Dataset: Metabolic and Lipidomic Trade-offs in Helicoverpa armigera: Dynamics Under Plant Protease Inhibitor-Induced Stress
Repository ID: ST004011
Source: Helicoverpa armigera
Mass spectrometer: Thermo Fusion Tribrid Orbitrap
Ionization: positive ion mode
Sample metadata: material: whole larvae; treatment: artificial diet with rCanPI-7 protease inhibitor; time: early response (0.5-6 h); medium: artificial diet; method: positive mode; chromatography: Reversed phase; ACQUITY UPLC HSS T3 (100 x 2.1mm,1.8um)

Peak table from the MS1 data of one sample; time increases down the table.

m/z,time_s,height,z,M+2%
746.613,691,8.8e5,-,-
579.518,691,8.3e5,-,-
577.519,691,7.0e5,-,-
568.531,691,6.9e5,-,-
602.512,691,4.5e5,-,-
550.520,691,4.3e5,-,-
410.436,691,4.2e5,-,-
497.456,691,4.2e5,-,-
338.342,691,3.6e5,-,-
942.740,691,2.6e5,-,-
750.587,691,2.6e5,-,-
572.489,693,4.6e5,1,-
613.481,693,4.0e5,-,-
603.535,694,1.1e6,-,-
655.470,694,1.0e6,-,-
794.566,694,9.9e5,-,-
714.544,696,4.1e5,-,-
788.517,698,5.4e5,-,-
430.380,699,9.7e5,-,-
552.441,699,9.5e5,-,-
493.663,699,8.6e5,-,-
487.220,699,8.0e5,-,-
431.388,699,7.8e5,-,-
202.078,699,6.2e5,-,-
464.143,699,3.8e5,-,-
413.378,699,3.0e5,-,-
583.470,701,5.9e5,-,-
319.284,701,3.5e5,-,-
333.300,701,2.7e5,-,-
473.370,703,1.1e6,-,-
532.439,703,6.0e5,-,-
768.577,704,6.1e5,-,-
553.444,704,4.1e5,-,-
719.607,706,9.9e5,1,-
850.555,706,5.0e5,-,-
715.576,706,4.1e5,-,-
780.650,708,5.9e5,-,-
768.593,708,5.8e5,-,-
772.077,708,4.6e5,-,-
804.623,708,3.0e5,-,-
576.535,710,9.9e5,1,-
622.541,710,7.2e5,-,-
760.638,710,5.8e5,-,-
1187.751,710,5.6e5,-,-
760.649,710,4.1e5,-,-
1157.887,710,3.0e5,-,-
708.512,711,1.0e6,1,-
552.535,711,8.3e5,-,-
702.544,711,6.7e5,-,-
740.559,711,4.9e5,-,-
607.391,711,4.7e5,-,-
1160.875,711,4.0e5,-,-
534.525,711,3.3e5,-,-
818.560,711,3.0e5,-,-
794.607,713,4.0e5,-,-
706.497,713,3.4e5,-,-
293.247,715,7.0e5,-,-
756.582,715,4.9e5,-,-
797.591,717,1.1e6,2,-
772.629,717,1.0e6,-,-
584.525,717,1.0e6,-,-
781.088,717,6.4e5,2,-
796.077,717,5.6e5,-,-
474.430,718,4.2e5,-,-
730.428,720,7.7e5,-,-
780.099,720,7.0e5,-,-
793.185,720,6.6e5,-,-
785.087,720,6.6e5,-,-
704.559,720,6.5e5,-,-
766.620,720,6.3e5,-,-
581.533,720,5.5e5,-,-
767.623,720,5.2e5,-,-
452.483,720,5.1e5,-,-
660.578,720,4.6e5,-,-
786.704,720,4.4e5,-,-
593.514,722,1.1e6,-,-
202.078,722,1.1e6,-,-
504.441,722,9.3e5,-,-
590.514,722,7.1e5,-,-
796.621,722,6.6e5,-,-
537.488,722,4.5e5,-,-
197.153,722,2.4e5,-,-
197.150,722,2.4e5,-,-
786.669,723,8.8e5,1,-
786.522,723,7.8e5,-,-
729.426,725,9.5e5,-,-
580.530,725,8.2e5,-,-
658.489,725,3.0e5,-,-
809.084,727,7.0e5,-,-
756.635,727,4.9e5,-,-
554.550,727,4.6e5,-,-
948.785,727,4.4e5,-,-
944.754,727,3.7e5,-,-
947.774,727,3.1e5,-,-
505.444,727,2.5e5,-,-
263.237,728,4.5e5,-,-
281.247,728,3.9e5,-,-
775.649,728,3.5e5,-,-
487.414,728,3.1e5,-,-
640.623,730,1.0e6,-,-
578.550,730,8.7e5,-,-
560.540,730,6.1e5,1,-
340.292,730,4.8e5,-,-
920.755,730,4.5e5,1,-
1181.039,730,4.5e5,1,-
596.561,732,1.2e6,1,-
657.485,732,8.3e5,-,-
718.594,732,7.8e5,-,-
794.567,732,5.7e5,-,-
769.555,732,4.0e5,-,-
630.543,732,2.3e5,-,-
280.235,732,2.2e5,-,-
780.633,733,1.0e6,-,-
662.571,733,5.8e5,1,-
598.540,733,5.7e5,-,-
514.425,733,4.4e5,-,-
709.499,733,3.7e5,-,-
668.655,733,3.3e5,-,-
776.558,733,3.3e5,1,-
781.556,733,3.2e5,-,-
824.556,735,5.6e5,-,-
835.602,735,4.1e5,-,-
759.602,735,2.9e5,-,-
764.555,735,2.9e5,-,-
783.670,735,2.6e5,-,-
497.398,735,2.1e5,-,-
584.525,735,1.8e5,-,-
756.650,735,1.7e5,-,-
751.571,735,1.3e5,-,-
755.605,737,6.2e5,-,-
870.661,737,5.0e5,-,-
796.075,737,3.0e5,-,-
482.405,737,2.0e5,-,-
519.460,737,1.8e5,-,-
415.356,737,1.6e5,-,-
787.681,737,1.4e5,-,-
876.569,738,1.2e6,1,-
797.612,738,1.1e6,1,-
838.631,738,8.3e5,1,-
830.638,738,6.7e5,1,-
748.631,738,5.5e5,-,-
778.642,738,5.1e5,-,-
629.511,738,4.2e5,1,-
850.554,738,2.9e5,-,-
438.466,738,2.8e5,-,-
967.770,738,1.8e5,-,-
767.540,738,1.6e5,-,-
809.616,738,1.5e5,-,-
565.519,740,9.3e5,1,-
834.598,740,7.3e5,-,-
539.503,740,4.4e5,1,-
719.607,740,2.9e5,1,-
626.535,740,2.5e5,-,-
852.647,740,1.8e5,-,-
767.603,742,1.1e6,1,14
760.627,742,4.8e5,-,-
530.456,742,3.6e5,-,-
922.770,742,2.8e5,-,-
283.263,742,1.9e5,-,-
295.226,742,1.3e5,-,-
598.576,744,9.5e5,1,-
1184.001,744,7.4e5,1,-
779.603,744,6.7e5,1,-
632.559,744,5.6e5,1,-
597.485,744,5.2e5,1,-
1157.040,744,4.4e5,-,-
644.558,744,2.3e5,-,-
614.548,744,2.1e5,-,-
571.469,744,2.1e5,-,-
969.784,744,1.8e5,-,-
757.557,744,1.7e5,-,-
653.569,744,1.6e5,-,-
556.529,744,1.4e5,-,-
809.612,744,1.4e5,-,-
871.662,744,1.2e5,-,-
265.252,744,1.1e5,-,-
511.471,744,8.9e4,-,-
912.498,744,8.6e4,-,-
693.563,745,7.2e5,1,-
654.603,745,5.5e5,1,-
650.571,745,5.1e5,1,-
569.513,745,4.3e5,-,-
516.440,745,4.1e5,-,-
659.483,745,4.0e5,-,-
1155.045,745,3.7e5,-,-
566.512,745,3.4e5,1,-
1163.010,745,3.2e5,-,-
683.522,745,3.0e5,-,-
429.372,745,2.9e5,-,-
786.533,745,2.7e5,-,-
261.221,745,2.4e5,-,-
1185.732,745,2.2e5,-,-
788.660,745,2.2e5,1,-
1019.777,745,1.3e5,-,-
284.331,745,1.2e5,-,-
562.555,747,8.8e5,1,-
800.659,747,5.7e5,1,-
1183.056,747,3.0e5,1,-
602.548,747,2.5e5,-,-
607.469,747,2.0e5,-,-
